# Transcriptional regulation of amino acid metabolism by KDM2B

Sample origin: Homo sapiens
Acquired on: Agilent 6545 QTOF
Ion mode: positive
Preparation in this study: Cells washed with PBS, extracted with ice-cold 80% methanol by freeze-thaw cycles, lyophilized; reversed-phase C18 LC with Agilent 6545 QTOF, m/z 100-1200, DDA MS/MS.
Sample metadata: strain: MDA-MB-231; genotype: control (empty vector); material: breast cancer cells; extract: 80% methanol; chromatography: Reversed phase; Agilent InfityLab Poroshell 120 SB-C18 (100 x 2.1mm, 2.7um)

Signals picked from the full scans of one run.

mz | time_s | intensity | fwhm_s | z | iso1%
276.969 | 87 | 4.7e5 | 4 | - | -
313.013 | 87 | 4.4e5 | 3 | - | -
299.084 | 87 | 4.4e5 | 7 | - | -
234.952 | 87 | 3.6e5 | 4 | - | -
694.936 | 87 | 3.0e5 | 3 | - | -
503.027 | 87 | 2.5e5 | 3 | - | -
481.044 | 87 | 2.3e5 | 3 | - | -
158.153 | 87 | 2.2e5 | 22 | - | -
505.972 | 87 | 2.2e5 | 11 | - | -
350.969 | 87 | 2.1e5 | 3 | - | -
454.954 | 87 | 2.1e5 | 3 | - | -
707.968 | 87 | 2.0e5 | 4 | - | -
623.946 | 87 | 1.9e5 | 12 | - | -
565.965 | 87 | 1.8e5 | 4 | - | -
467.136 | 87 | 1.8e5 | 4 | - | -
258.933 | 88 | 5.9e5 | 5 | - | -
236.950 | 88 | 3.9e5 | 4 | - | -
119.085 | 88 | 3.5e5 | 4 | - | -
320.932 | 88 | 3.3e5 | 4 | - | -
378.959 | 88 | 2.1e5 | 4 | - | -
268.961 | 88 | 1.7e5 | 4 | - | -
112.050 | 88 | 8.9e5 | 5 | - | -
205.117 | 88 | 7.1e5 | 4 | - | -
186.016 | 88 | 4.0e5 | 4 | - | -
195.976 | 88 | 2.5e5 | 7 | - | -
260.930 | 88 | 1.8e5 | 5 | - | -
207.043 | 89 | 1.1e6 | 4 | - | -
156.101 | 89 | 5.5e5 | 3 | - | -
193.117 | 89 | 5.2e5 | 3 | - | -
252.101 | 89 | 2.7e5 | 4 | - | -
237.053 | 89 | 1.7e5 | 6 | - | -
203.222 | 90 | 3.7e5 | 6 | - | -
216.922 | 90 | 3.6e5 | 5 | - | -
249.982 | 90 | 1.8e5 | 3 | - | -
218.919 | 90 | 1.7e5 | 4 | - | -
484.275 | 90 | 1.1e6 | 6 | 1 | 25
217.068 | 90 | 6.6e5 | 4 | - | -
114.066 | 90 | 4.9e5 | 14 | - | -
214.014 | 90 | 4.7e5 | 3 | - | -
212.112 | 90 | 4.7e5 | 3 | - | -
227.063 | 90 | 4.2e5 | 4 | - | -
208.027 | 90 | 2.0e5 | 8 | - | -
129.054 | 90 | 2.0e5 | 6 | - | -
508.170 | 91 | 1.3e6 | 5 | 1 | 23
134.996 | 91 | 3.1e5 | 12 | - | -
310.051 | 91 | 2.8e5 | 4 | - | -
288.195 | 91 | 2.5e5 | 23 | - | -
275.073 | 91 | 2.5e5 | 5 | - | -
118.942 | 91 | 2.1e5 | 7 | - | -
115.075 | 91 | 2.1e5 | 6 | - | -
304.161 | 91 | 1.9e5 | 4 | - | -
695.131 | 92 | 1.2e6 | 3 | 1 | 26
216.008 | 92 | 1.1e6 | 4 | - | -
196.072 | 92 | 7.5e5 | 3 | - | -
468.029 | 92 | 6.9e5 | 3 | - | -
717.114 | 92 | 6.4e5 | 3 | - | -
330.130 | 92 | 5.6e5 | 4 | - | -
237.990 | 92 | 5.4e5 | 4 | - | -
386.025 | 92 | 4.7e5 | 3 | - | -
490.009 | 92 | 4.3e5 | 5 | - | -
530.151 | 92 | 4.1e5 | 4 | 1 | 23
197.053 | 92 | 3.3e5 | 3 | - | -
511.992 | 92 | 3.1e5 | 4 | - | -
460.020 | 92 | 3.0e5 | 4 | - | -
739.096 | 92 | 2.8e5 | 3 | 1 | 31
261.066 | 92 | 2.7e5 | 3 | - | -
408.007 | 92 | 2.3e5 | 4 | - | -
270.117 | 92 | 2.0e5 | 5 | - | -
855.065 | 92 | 1.9e5 | 3 | - | -
113.060 | 92 | 1.7e5 | 18 | - | -
606.918 | 93 | 1.2e6 | 14 | 1 | 16
218.005 | 93 | 3.2e5 | 3 | - | -
173.091 | 93 | 3.0e5 | 5 | - | -
149.961 | 93 | 2.9e5 | 7 | - | -
322.105 | 93 | 2.8e5 | 4 | - | -
245.076 | 93 | 2.6e5 | 3 | - | -
251.069 | 93 | 2.2e5 | 7 | - | -
615.970 | 93 | 2.1e5 | 14 | - | -
469.104 | 93 | 2.0e5 | 8 | - | -
267.058 | 93 | 1.7e5 | 3 | - | -
590.089 | 93 | 6.4e5 | 4 | 1 | 23
158.964 | 93 | 5.2e5 | 8 | - | -
226.104 | 93 | 3.6e5 | 3 | - | -
246.144 | 93 | 3.2e5 | 4 | - | -
612.071 | 93 | 2.9e5 | 5 | - | -
235.633 | 93 | 2.8e5 | 3 | - | -
260.196 | 93 | 2.4e5 | 4 | - | -
95.086 | 93 | 2.2e5 | 61 | - | -
175.985 | 93 | 1.7e5 | 10 | - | -
233.112 | 94 | 1.2e6 | 4 | - | -
190.992 | 94 | 1.0e6 | 4 | - | -
412.041 | 94 | 3.2e5 | 5 | - | -
230.112 | 94 | 3.1e5 | 5 | - | -
499.115 | 94 | 3.0e5 | 5 | - | -
200.032 | 94 | 2.4e5 | 4 | - | -
134.081 | 94 | 2.4e5 | 3 | - | -
177.955 | 94 | 2.1e5 | 10 | - | -
157.122 | 94 | 1.9e5 | 23 | - | -
409.385 | 94 | 1.9e5 | 9 | - | -
432.450 | 94 | 1.7e5 | 4 | - | -
360.083 | 95 | 1.1e6 | 3 | - | -
144.065 | 95 | 9.2e5 | 6 | - | -
279.154 | 95 | 5.2e5 | 4 | - | -
126.055 | 95 | 3.9e5 | 6 | - | -
625.081 | 95 | 2.8e5 | 3 | - | -
257.146 | 95 | 2.8e5 | 3 | - | -
174.127 | 95 | 2.5e5 | 34 | - | -
220.008 | 95 | 2.4e5 | 4 | - | -
301.110 | 95 | 2.2e5 | 3 | - | -
83.049 | 95 | 1.9e5 | 10 | - | -
298.024 | 95 | 1.7e5 | 3 | - | -
235.164 | 95 | 1.5e6 | 3 | 1 | 13
150.968 | 95 | 1.1e6 | 22 | - | -
374.041 | 95 | 8.0e5 | 8 | 1 | 9
227.042 | 95 | 3.6e5 | 3 | - | -
131.053 | 95 | 1.9e5 | 13 | - | -
708.077 | 96 | 1.0e6 | 3 | - | -
132.958 | 96 | 9.3e5 | 16 | - | -
386.045 | 96 | 9.2e5 | 3 | - | -
327.007 | 96 | 1.9e5 | 23 | - | -
762.091 | 97 | 3.0e5 | 3 | - | -
542.067 | 97 | 2.3e5 | 3 | - | -
380.111 | 97 | 2.1e5 | 3 | - | -
612.513 | 97 | 2.0e5 | 3 | - | -
412.432 | 97 | 1.8e5 | 25 | - | -
352.054 | 97 | 1.0e6 | 5 | - | -
228.097 | 97 | 6.1e5 | 4 | - | -
359.520 | 97 | 4.9e5 | 3 | - | -
178.086 | 97 | 4.4e5 | 8 | - | -
346.045 | 98 | 1.5e6 | 8 | - | -
139.050 | 98 | 1.3e6 | 3 | - | -
134.117 | 98 | 1.1e6 | 2 | - | -
993.180 | 98 | 8.3e5 | 3 | 1 | 43
671.148 | 98 | 6.3e5 | 3 | - | -
513.063 | 98 | 3.9e5 | 5 | - | -
143.033 | 98 | 3.6e5 | 17 | - | -
867.995 | 98 | 2.4e5 | 8 | - | -
269.283 | 98 | 2.2e5 | 91 | - | -
155.106 | 98 | 1.7e5 | 27 | - | -
645.148 | 99 | 6.7e5 | 5 | 1 | 27
639.152 | 99 | 6.4e5 | 6 | - | -
1100.266 | 99 | 5.9e5 | 2 | 1 | 73
946.725 | 99 | 5.0e5 | 2 | 2 | 71
245.058 | 99 | 4.6e5 | 6 | - | -
215.080 | 99 | 2.5e5 | 3 | - | -
945.240 | 99 | 2.1e5 | 5 | - | -
167.106 | 99 | 1.8e5 | 8 | - | -
395.405 | 99 | 1.0e6 | 109 | - | -
162.022 | 99 | 8.9e5 | 5 | - | -
647.163 | 99 | 7.5e5 | 5 | - | -
142.032 | 99 | 6.1e5 | 3 | - | -
307.082 | 99 | 5.9e5 | 4 | - | -
354.094 | 99 | 4.3e5 | 8 | - | -
274.103 | 99 | 4.0e5 | 5 | - | -
322.069 | 99 | 3.9e5 | 5 | - | -
933.247 | 99 | 3.5e5 | 4 | - | -
173.090 | 99 | 3.2e5 | 4 | - | -
153.091 | 99 | 2.0e5 | 22 | - | -
392.041 | 99 | 1.9e5 | 7 | - | -
105.648 | 99 | 1.7e5 | 3 | - | -
431.446 | 100 | 1.0e6 | 235 | - | -
1075.797 | 100 | 7.5e5 | 3 | 2 | 161
1086.787 | 100 | 3.4e5 | 4 | 1 | 84
653.125 | 100 | 2.8e5 | 6 | - | -
540.160 | 100 | 2.7e5 | 5 | - | -
169.122 | 100 | 2.3e5 | 4 | - | -
181.044 | 100 | 2.1e5 | 4 | - | -
205.063 | 101 | 6.9e5 | 4 | - | -
356.074 | 101 | 3.0e5 | 5 | - | -
631.169 | 101 | 2.0e5 | 5 | - | -
508.171 | 101 | 1.1e6 | 4 | 1 | 18
254.588 | 101 | 8.6e5 | 5 | - | -
247.140 | 101 | 6.3e5 | 4 | - | -
397.164 | 101 | 3.5e5 | 7 | - | -
451.033 | 101 | 2.1e5 | 4 | - | -
134.044 | 102 | 1.2e6 | 4 | - | -
198.037 | 102 | 1.2e6 | 5 | - | -
669.092 | 102 | 6.4e5 | 7 | 1 | 29
190.107 | 102 | 5.6e5 | 5 | - | -
288.202 | 102 | 5.4e5 | 3 | - | -
362.009 | 102 | 5.4e5 | 8 | - | -
944.238 | 102 | 5.3e5 | 5 | - | -
113.021 | 102 | 5.2e5 | 6 | - | -
668.085 | 102 | 3.7e5 | 6 | - | -
91.039 | 102 | 3.2e5 | 5 | - | -
233.981 | 102 | 2.6e5 | 4 | - | -
597.163 | 102 | 2.1e5 | 3 | - | -
251.069 | 103 | 1.2e6 | 5 | - | -
190.963 | 103 | 1.1e6 | 6 | - | -
412.136 | 103 | 9.4e5 | 3 | - | -
221.981 | 103 | 9.0e5 | 7 | - | -
158.044 | 103 | 8.5e5 | 6 | - | -
379.127 | 103 | 4.1e5 | 3 | - | -
815.083 | 103 | 3.6e5 | 8 | - | -
191.145 | 103 | 3.3e5 | 22 | - | -
526.180 | 103 | 3.1e5 | 6 | - | -
361.001 | 103 | 3.0e5 | 8 | - | -
444.458 | 103 | 2.8e5 | 212 | - | -
416.416 | 103 | 2.7e5 | 4 | - | -
650.944 | 103 | 2.6e5 | 7 | - | -
